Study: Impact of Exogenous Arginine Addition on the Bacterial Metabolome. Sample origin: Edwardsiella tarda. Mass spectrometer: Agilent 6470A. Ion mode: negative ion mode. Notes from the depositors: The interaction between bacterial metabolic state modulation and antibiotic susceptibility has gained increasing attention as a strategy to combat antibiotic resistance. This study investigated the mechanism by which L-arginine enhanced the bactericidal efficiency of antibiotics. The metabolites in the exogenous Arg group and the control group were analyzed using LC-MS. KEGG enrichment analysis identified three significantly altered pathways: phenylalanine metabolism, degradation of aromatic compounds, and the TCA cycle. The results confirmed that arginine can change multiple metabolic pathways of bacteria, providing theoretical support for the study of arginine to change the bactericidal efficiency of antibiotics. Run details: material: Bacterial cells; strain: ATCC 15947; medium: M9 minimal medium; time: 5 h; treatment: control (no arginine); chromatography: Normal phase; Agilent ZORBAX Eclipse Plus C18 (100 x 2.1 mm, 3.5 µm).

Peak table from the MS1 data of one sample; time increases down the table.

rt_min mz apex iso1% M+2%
9.63 447.296 2.1e6 26 -
9.63 516.272 5.6e5 - -
9.64 178.962 1.0e6 - -
9.64 102.955 7.8e5 - -
9.64 362.940 6.6e5 - -
9.64 157.010 6.0e5 - -
9.65 129.974 2.2e6 - -
9.65 226.965 1.7e6 13 -
9.65 294.953 7.8e5 - -
9.65 115.943 5.9e5 - -
9.66 158.977 2.4e6 11 47
9.66 310.930 1.8e6 - -
9.66 173.925 9.4e5 - -
9.66 190.928 5.2e5 - -
9.67 223.028 8.6e5 - -
9.67 582.880 6.0e5 - -
9.67 238.931 5.9e5 - -
9.67 433.235 5.2e5 - -
9.68 378.918 1.9e6 - -
9.68 446.905 1.1e6 - -
9.68 112.988 8.5e5 - -
9.68 113.006 7.1e5 - -
9.68 317.951 6.8e5 - -
9.68 385.938 5.6e5 - -
9.69 449.311 2.5e6 28 -
9.69 619.300 1.6e6 - -
9.69 514.892 8.7e5 - -
9.69 306.918 7.4e5 - -
9.69 249.963 7.4e5 - -
9.70 112.989 6.2e5 - -
9.70 115.924 5.5e5 - -
9.70 279.232 1.6e6 - -
9.70 454.283 7.2e5 - -
9.71 117.927 4.3e6 - -
9.71 551.258 2.7e6 - -
9.71 255.232 2.2e6 29 -
9.71 365.246 1.1e6 28 34
9.71 727.334 8.7e5 - -
9.71 582.283 7.5e5 - -
9.71 535.521 6.5e5 - -
9.71 112.963 6.1e5 - -
9.71 636.315 6.1e5 - -
9.71 713.319 6.0e5 - -
9.71 619.246 5.3e5 - -
9.71 510.881 5.2e5 - -
9.72 699.236 2.0e6 - -
9.72 463.246 1.7e6 - -
9.72 564.293 1.3e6 - -
9.72 120.818 1.3e6 - -
9.72 477.224 1.2e6 - -
9.72 465.262 1.2e6 - -
9.72 241.216 1.1e6 - -
9.72 515.239 1.1e6 - -
9.72 496.233 9.7e5 - -
9.72 115.943 6.8e5 - -
9.72 591.305 6.0e5 - -
9.72 573.495 5.4e5 - -
9.72 129.018 5.0e5 - -
9.73 631.247 4.2e6 32 -
9.73 667.471 3.0e6 - -
9.73 421.251 2.9e6 - -
9.73 542.289 9.5e5 - -
9.73 574.275 8.5e5 - -
9.73 979.553 6.7e5 - -
9.73 1013.532 6.6e5 - -
9.73 124.319 6.3e5 - -
9.74 575.308 4.3e6 30 -
9.74 124.069 3.8e6 - -
9.74 578.309 3.7e6 35 -
9.74 321.204 3.5e6 20 -
9.74 337.205 2.6e6 - -
9.74 917.517 2.1e6 50 -
9.74 522.282 1.3e6 - -
9.74 480.273 1.2e6 - -
9.74 595.198 1.0e6 - -
9.74 493.256 9.6e5 - -
9.74 1021.501 9.4e5 - -
9.74 403.226 8.8e5 - -
9.74 227.032 5.9e5 - -
9.75 478.257 4.1e6 24 -
9.75 495.056 2.2e6 - -
9.75 558.283 2.0e6 - -
9.75 550.279 2.0e6 - -
9.75 117.918 2.0e6 - -
9.75 116.951 5.8e5 - -
9.75 140.034 5.1e5 - -
9.76 953.514 3.5e6 60 -
9.76 592.325 3.1e6 31 -
9.76 115.954 1.9e6 - -
9.76 124.072 1.4e6 - -
9.76 608.320 1.2e6 - -
9.77 919.533 2.0e6 71 -
9.77 491.996 1.8e6 - -
9.77 123.823 1.6e6 - -
9.77 224.767 9.6e5 - -
9.77 1026.592 7.5e5 - -
9.77 118.931 5.9e5 - -
9.78 971.782 4.9e6 58 19
9.78 435.146 2.8e6 - -
9.78 571.498 2.4e6 - -
